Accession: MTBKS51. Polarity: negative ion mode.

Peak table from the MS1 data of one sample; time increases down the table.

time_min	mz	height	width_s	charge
9.04	134.902	1.3e1	5	-
9.04	126.930	5.1e0	4	-
9.04	162.899	5.1e0	3	-
9.06	102.953	3.1e1	5	-
9.06	647.023	2.2e1	4	-
9.06	114.940	2.0e1	4	-
9.06	585.010	8.1e0	4	-
9.07	118.995	8.5e0	3	-
9.07	162.987	1.5e1	4	-
9.07	134.989	1.1e1	6	-
9.07	165.911	7.1e0	4	-
9.08	557.018	6.1e0	4	-
9.09	678.024	1.0e1	5	-
9.09	677.035	8.2e0	3	-
9.09	628.036	6.1e0	4	-
9.10	511.101	2.0e1	9	-
9.10	118.932	1.5e1	8	-
9.11	501.135	1.2e1	4	-
9.12	190.931	1.3e1	7	-
9.12	469.792	7.1e0	5	-
9.13	100.936	4.4e1	81	-
9.13	173.877	2.2e1	18	-
9.13	162.987	2.1e1	3	-
9.13	103.924	1.8e1	10	-
9.13	235.935	6.1e0	6	-
9.14	102.950	3.2e1	10	-
9.14	188.911	5.4e0	4	-
9.15	236.111	3.9e1	11	-
9.15	206.977	3.0e1	4	-
9.15	647.333	1.2e1	5	-
9.16	118.929	1.1e1	3	-
9.17	102.953	3.6e1	8	-
9.18	134.896	1.3e1	3	-
9.18	144.927	3.9e1	21	-
9.18	647.023	2.2e1	5	-
9.18	101.943	9.1e0	5	-
9.18	680.010	8.1e0	5	-
9.19	123.908	6.1e0	6	-
9.20	146.941	2.0e1	7	-
9.20	190.925	1.7e1	4	-
